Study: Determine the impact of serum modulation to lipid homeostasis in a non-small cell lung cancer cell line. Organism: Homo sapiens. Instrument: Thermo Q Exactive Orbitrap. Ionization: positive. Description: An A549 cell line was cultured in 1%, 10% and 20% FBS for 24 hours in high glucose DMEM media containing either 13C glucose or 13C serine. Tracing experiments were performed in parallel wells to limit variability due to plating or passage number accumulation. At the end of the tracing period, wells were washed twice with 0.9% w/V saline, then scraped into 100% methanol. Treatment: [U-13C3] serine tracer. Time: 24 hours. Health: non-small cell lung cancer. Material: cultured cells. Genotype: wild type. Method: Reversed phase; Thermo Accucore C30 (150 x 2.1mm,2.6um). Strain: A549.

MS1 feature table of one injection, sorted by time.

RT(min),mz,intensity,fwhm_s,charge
2.42,413.193,1.7e5,31,-
2.42,251.164,1.3e5,35,-
2.42,265.143,1.2e5,30,-
2.42,219.138,1.1e5,17,-
2.43,381.167,2.9e5,28,-
2.43,455.204,2.9e5,30,-
2.43,411.178,2.7e5,28,-
2.43,499.230,1.8e5,31,-
2.43,448.290,1.6e5,48,-
2.43,383.182,1.5e5,31,-
2.43,400.269,1.4e5,40,-
2.43,392.264,1.3e5,38,-
2.43,243.159,1.0e5,23,-
2.43,427.209,9.2e4,24,-
2.43,535.215,9.2e4,8,-
2.43,421.263,9.0e4,20,-
2.44,360.238,5.6e5,38,-
2.44,423.178,2.2e5,33,-
2.44,550.322,1.7e5,47,-
2.44,485.214,1.5e5,31,-
2.44,457.219,1.3e5,28,-
2.44,287.185,1.2e5,18,-
2.44,283.190,1.1e5,34,-
2.44,307.190,9.6e4,22,-
2.45,283.154,1.9e5,14,-
2.45,464.285,1.7e5,47,-
2.45,331.190,1.3e5,31,-
2.46,386.253,1.9e5,42,-
2.46,455.168,1.5e5,30,-
2.46,402.285,1.1e5,57,-
2.46,422.274,9.9e4,32,-
2.46,555.257,8.7e4,24,-
2.46,365.172,8.7e4,19,-
2.47,415.172,5.3e5,29,-
2.47,441.188,4.6e5,31,-
2.47,471.199,2.9e5,34,-
2.47,378.248,2.9e5,46,-
2.47,228.196,2.4e5,32,-
2.47,325.200,2.0e5,50,-
2.47,362.253,1.5e5,43,-
2.47,344.243,1.4e5,39,-
2.47,511.230,1.4e5,30,-
2.47,546.327,1.3e5,44,-
2.47,384.150,1.2e5,26,-
2.47,299.148,1.2e5,13,-
2.47,328.211,1.1e5,32,-
2.47,530.332,8.5e4,34,-
2.48,404.264,3.7e5,44,-
2.48,369.167,1.9e5,31,-
2.48,513.209,1.8e5,42,-
2.48,330.227,1.5e5,33,-
2.48,529.241,1.3e5,29,-
2.48,311.221,1.0e5,35,-
2.48,387.236,9.1e4,8,-
2.49,476.285,4.9e5,45,-
2.49,402.248,4.7e5,43,-
2.49,393.286,2.7e5,34,-
2.49,425.193,2.4e5,31,-
2.49,418.279,2.1e5,46,-
2.49,318.227,1.5e5,38,-
2.49,339.156,1.2e5,20,-
2.49,383.242,1.1e5,33,-
2.49,353.172,9.1e4,22,-
2.50,399.177,4.2e5,28,-
2.50,269.174,1.8e5,34,-
2.50,439.209,1.6e5,32,-
2.50,295.190,1.4e5,36,-
2.50,409.198,8.9e4,21,-
2.50,251.127,8.8e4,4,-
2.51,353.232,8.6e4,42,-
2.52,379.215,3.0e5,37,-
2.52,374.253,2.0e5,44,-
2.52,534.327,1.7e5,48,-
2.52,406.280,8.7e4,36,-
2.53,253.143,1.3e5,4,-
2.53,534.291,8.7e4,16,-
2.54,309.206,1.1e5,48,-
2.55,376.259,5.5e5,34,-
2.55,313.164,1.3e5,9,-
2.55,237.185,9.7e4,34,-
2.56,388.269,1.5e5,48,-
2.59,462.306,1.1e5,47,-
2.60,253.144,8.8e4,13,-
2.61,377.262,9.8e4,26,-
2.65,518.332,9.5e4,43,-
2.70,332.243,1.2e5,44,-
2.74,275.277,3.6e5,35,-
2.77,285.290,5.7e5,36,-
2.77,230.248,3.3e5,38,-
2.77,240.232,3.2e5,35,-
2.82,295.227,1.0e5,53,-
2.82,432.295,9.5e4,49,-
2.84,286.293,9.5e4,30,-
2.87,343.295,3.0e5,36,-
2.92,301.285,2.3e5,36,-
3.04,297.242,1.1e5,60,-
3.06,279.232,1.1e5,53,-
3.57,313.321,1.2e5,40,-
3.58,268.175,1.8e5,39,-
3.59,372.311,1.0e5,51,-
3.62,315.196,8.7e4,44,-
3.68,329.316,9.7e4,43,1
3.71,371.327,3.3e5,40,-
3.74,268.263,2.0e5,40,-
3.75,399.250,1.5e5,50,-
3.79,468.309,1.6e5,43,-
4.08,308.279,9.9e4,42,-
4.20,247.227,1.5e5,45,1
4.22,494.324,3.0e5,44,1
4.22,264.253,1.3e5,43,1
4.36,522.319,1.3e5,43,-
4.46,544.340,2.1e5,47,-
4.47,289.323,3.1e5,43,1
4.48,502.293,4.2e5,43,1
4.49,307.333,2.1e5,42,1
4.54,282.279,9.0e4,44,-
4.71,572.333,1.8e5,43,1
4.71,332.201,1.7e5,42,-
4.72,520.340,8.6e4,49,-
4.73,482.324,9.7e4,45,-
4.74,360.232,1.4e5,42,1
4.74,353.130,1.2e5,42,1
4.83,531.291,1.4e5,42,-
4.83,330.336,9.5e4,41,-
4.83,570.352,8.9e4,47,-
4.88,530.288,5.5e5,44,-
5.04,309.349,2.0e5,42,-
5.06,445.308,1.4e5,42,-
5.28,322.295,8.7e4,71,-
5.38,400.342,1.5e5,51,-
5.67,311.294,8.6e4,58,1
6.00,518.321,2.0e5,44,-
6.05,502.316,1.3e5,51,-
6.06,485.289,1.0e5,51,-
6.10,524.334,2.0e5,46,1
6.15,556.441,8.5e4,50,-
6.30,468.389,9.2e4,55,-
6.33,480.308,1.2e5,58,-
6.34,360.362,3.2e5,54,-
6.38,424.363,1.0e5,51,-
6.44,363.310,9.1e4,45,-
6.51,380.336,1.3e5,48,-
6.56,336.310,2.4e5,60,1
6.57,550.350,4.4e5,48,-
6.59,319.284,1.7e5,58,-
6.63,551.354,1.3e5,48,1
6.69,554.176,1.2e5,82,1
6.71,292.284,2.5e5,45,1
6.72,275.258,2.4e5,49,-
6.96,508.303,1.4e5,42,-
7.04,504.334,1.1e5,46,1
7.20,480.344,1.3e5,47,-
7.43,482.360,2.4e5,39,1
7.64,510.355,2.6e5,51,-
7.79,330.246,3.4e5,41,-
7.84,358.367,1.9e5,50,-
8.00,473.339,4.2e5,36,-
8.03,474.343,9.6e4,38,-
8.35,419.236,9.4e4,38,-
8.84,428.373,1.3e5,38,-
8.85,430.388,1.2e5,39,1
8.94,353.341,1.4e5,43,-
9.01,270.315,5.0e5,35,1
9.26,650.438,3.8e5,43,1
9.53,676.454,1.4e5,45,-
9.56,282.278,2.1e5,33,1
9.56,547.356,9.9e4,30,-
9.64,546.353,3.7e5,33,-
9.66,354.336,9.0e4,39,-
9.86,550.386,1.6e5,34,1
9.91,482.324,1.2e5,28,-
10.20,311.294,1.1e5,40,1
10.31,364.341,8.8e4,33,-
10.45,320.315,1.1e5,27,-
10.67,629.194,1.1e5,37,-
10.69,532.365,9.1e4,29,-
10.72,628.194,2.1e5,40,-
10.91,226.180,4.8e5,25,1
10.92,250.177,1.8e5,27,1
10.94,244.190,4.9e5,27,-
10.94,771.644,8.4e4,16,-
10.95,209.153,2.9e5,26,-
10.97,508.376,1.6e5,29,-
10.99,424.282,3.7e5,25,-
10.99,409.311,2.1e5,25,-
11.00,228.195,4.9e5,27,-
11.01,386.326,2.7e5,24,1
11.04,473.281,1.1e5,24,1
11.27,510.392,1.4e5,25,1
11.41,545.424,8.9e4,22,-
11.43,466.329,1.1e5,24,-
11.50,538.387,1.7e5,24,1
11.64,358.277,2.2e5,28,-
11.74,284.294,6.8e5,21,-
11.74,298.310,1.3e5,21,-
11.74,502.374,1.1e5,22,-
11.79,501.371,4.0e5,19,-
11.79,771.644,9.6e4,15,-
11.80,250.177,2.1e5,20,-
11.80,432.387,1.9e5,19,1
11.80,285.297,1.3e5,20,-
11.81,226.180,2.9e5,19,1
11.81,266.172,9.6e4,20,-
11.82,424.282,3.1e5,20,-
11.82,793.627,8.4e4,13,1
11.84,386.326,3.3e5,19,1
11.85,209.153,1.8e5,20,-
11.86,229.199,1.2e5,21,-
11.90,523.299,3.9e5,19,-
11.92,540.325,1.2e5,20,-
11.93,524.302,1.5e5,20,-
12.10,297.278,1.7e5,19,1
12.12,379.281,1.0e5,17,-
12.13,374.326,9.0e4,19,-
12.30,412.414,1.6e5,14,1
12.33,395.388,3.1e5,16,1
12.47,284.294,1.5e5,19,-
12.47,678.469,1.4e5,19,-
12.48,295.299,1.7e5,16,-
12.55,630.191,2.3e5,135,-
12.55,393.297,1.4e5,46,-
12.55,379.318,1.2e5,13,1
12.56,298.310,1.0e5,16,-
12.61,629.194,4.0e5,132,-
12.69,447.380,9.7e4,14,-
12.69,442.425,8.8e4,15,-
12.70,310.310,3.1e5,14,-
12.81,340.393,9.5e4,111,-
12.82,631.192,1.0e5,79,-
12.86,301.140,9.8e4,28,-
12.87,394.292,1.1e5,14,-
12.88,547.360,1.6e5,19,-
12.88,408.310,1.4e5,12,1
12.89,827.621,1.8e5,11,-
12.90,210.084,2.0e5,13,-
12.90,251.127,9.2e4,13,-
12.91,279.158,5.1e5,17,-
12.91,1193.818,2.5e5,9,1
12.91,435.320,1.2e5,15,-
12.92,826.617,3.7e5,9,-
12.92,465.429,1.6e5,13,1
12.92,338.253,1.5e5,552,-
12.92,373.097,1.3e5,344,-
12.92,492.403,1.2e5,13,-
12.92,490.388,1.0e5,15,-
12.92,250.038,9.2e4,358,-
12.93,464.372,1.3e5,14,1
12.93,522.203,1.0e5,121,-
12.94,422.325,2.0e5,15,-
12.94,482.456,1.4e5,16,-
12.96,552.402,3.3e5,15,1
12.96,449.336,1.1e5,12,-
13.07,298.310,2.8e5,17,1
13.12,388.342,3.3e5,21,-
13.13,371.315,5.5e5,178,1
13.13,393.297,3.6e5,20,1
13.15,311.294,3.2e5,13,1
13.16,704.211,1.5e5,15,-
13.16,416.373,9.3e4,16,-
13.17,341.304,1.1e5,53,1
13.19,336.326,3.8e5,14,1
13.27,312.326,3.3e5,12,-
13.28,369.351,1.2e5,11,1
13.56,401.341,1.2e5,12,1
13.64,313.321,2.6e5,11,-
13.65,538.145,1.8e5,109,-
13.67,312.326,1.7e5,13,1
13.71,703.213,5.9e5,54,1
13.79,540.498,1.1e5,26,1
13.85,705.211,1.7e5,50,-
13.87,645.272,1.5e5,2,-
13.88,536.407,8.8e4,15,1
13.94,726.506,1.7e5,12,1
14.02,441.333,1.4e5,11,-
14.05,749.543,1.6e5,10,-
14.13,538.423,1.6e5,15,1
14.15,494.360,2.0e5,10,1
14.16,407.349,1.1e5,10,-
14.24,488.394,1.9e5,9,1
14.24,460.414,1.7e5,9,1
14.24,425.377,9.6e4,9,1
14.25,342.336,1.2e5,96,-
14.26,435.419,9.2e4,11,1
14.35,623.644,1.2e5,6,1
14.36,334.307,3.6e5,9,1
14.36,357.383,2.5e5,9,1
14.36,596.222,1.8e5,53,-
14.36,510.487,8.8e4,13,-
14.37,749.543,3.8e5,9,-
14.39,437.435,4.3e5,9,1
14.40,454.461,3.2e5,9,1
14.40,459.416,1.1e5,8,-
14.41,750.547,1.7e5,9,-
14.48,652.490,3.2e5,12,1
14.63,484.472,1.9e5,9,1
14.63,489.427,1.6e5,11,1
14.63,467.445,1.0e5,9,1
14.64,752.521,2.2e5,10,1
14.68,524.503,1.8e5,11,1
14.69,507.477,1.5e5,9,1
14.71,612.163,5.2e5,48,-
14.75,623.385,2.6e5,8,1
14.76,645.367,8.9e4,8,1
14.77,678.506,6.0e5,25,1
14.77,640.412,1.7e5,8,1
14.79,552.196,1.2e5,40,-
14.80,647.511,1.4e5,9,1
14.81,778.230,6.2e5,22,-
14.81,798.277,2.7e5,8,1
14.82,758.285,4.6e5,8,1
14.83,776.296,5.8e5,8,1
14.83,722.532,1.7e5,10,1
14.83,240.232,9.2e4,24,-
14.84,376.297,3.6e5,11,-
14.84,793.322,2.0e5,7,1
14.84,268.263,1.1e5,12,-
14.84,746.519,1.0e5,107,-
14.84,282.278,9.1e4,12,-
14.85,780.229,1.1e5,16,1
14.85,1113.630,9.6e4,6,1
14.87,791.306,3.4e5,8,1
14.87,796.261,2.9e5,9,1
14.87,303.304,2.0e5,10,-
14.87,248.058,1.3e5,364,-
14.87,377.300,9.8e4,11,-
14.88,779.229,3.0e5,25,-
14.88,384.402,2.1e5,11,-
14.88,819.337,1.1e5,8,-
14.88,554.514,9.5e4,11,-
14.89,559.470,9.2e4,9,-
14.90,369.336,1.1e5,8,-
14.90,537.488,8.8e4,9,-
14.94,613.163,2.4e5,45,1
14.94,750.503,9.0e4,13,1
15.04,606.449,1.3e5,14,-
15.04,650.475,1.1e5,10,1
15.06,419.315,5.9e5,67,1
15.06,867.516,2.6e5,7,1
15.06,912.483,2.2e5,11,1
15.06,433.331,1.6e5,41,-
15.06,969.438,8.9e4,11,-
15.07,748.548,8.9e4,19,-
15.08,754.537,9.3e4,9,1
15.09,911.480,4.0e5,9,-
15.09,673.527,3.1e5,9,1
15.12,704.521,4.2e5,13,1
15.12,488.394,1.1e5,30,-
15.12,580.433,1.1e5,9,1
15.13,647.421,2.8e5,7,1
15.13,350.341,8.5e4,8,-
15.13,341.156,9.6e4,238,-
15.16,810.527,9.7e4,15,1
15.25,327.141,9.3e4,258,-
15.26,441.297,2.7e5,90,-
15.26,682.458,1.8e5,6,1
15.26,676.490,1.7e5,22,1
15.26,665.432,1.2e5,6,1
15.29,666.506,1.3e5,12,1
15.30,860.543,2.1e5,7,1
15.34,582.544,1.4e5,13,1
15.34,587.501,8.8e4,20,1
15.38,271.114,1.2e5,261,-
15.40,891.514,1.2e5,8,1
15.42,886.559,5.4e5,6,1
15.46,692.521,1.7e5,19,-
15.49,836.542,1.3e5,12,1
15.50,774.280,2.5e5,5,-
15.51,698.510,1.0e5,9,1
15.52,791.307,2.0e5,6,1
15.53,670.241,2.2e5,24,1
15.54,730.539,1.7e5,10,1
15.57,661.526,1.7e5,10,1
15.59,388.357,9.3e4,7,-
15.60,649.401,2.5e5,7,1
15.62,666.427,2.5e5,6,1
15.66,798.563,9.3e4,15,1
15.67,463.378,2.0e5,6,1
15.67,724.506,1.8e5,12,1
15.67,739.505,1.3e5,6,1
15.67,485.360,1.1e5,6,1
15.67,717.403,9.4e4,12,-
15.67,774.563,9.4e4,12,1
15.67,748.450,8.5e4,12,1
15.70,774.280,1.4e5,6,1
15.71,791.307,2.7e5,6,1
15.73,688.179,2.1e5,22,-
15.74,793.322,1.0e5,6,-
15.75,852.553,1.9e5,9,1
15.75,876.289,1.3e5,6,1
15.75,758.284,1.1e5,6,1
15.76,689.179,9.5e4,21,-
15.77,686.182,6.0e5,24,1
15.77,886.558,4.9e5,7,1
15.77,735.564,1.1e5,10,1
15.78,701.429,2.5e5,12,1
15.78,891.514,1.3e5,6,1
15.78,719.568,1.2e5,15,-
15.78,891.301,9.2e4,8,-
15.80,724.548,2.1e5,9,1
15.80,874.273,2.1e5,7,1
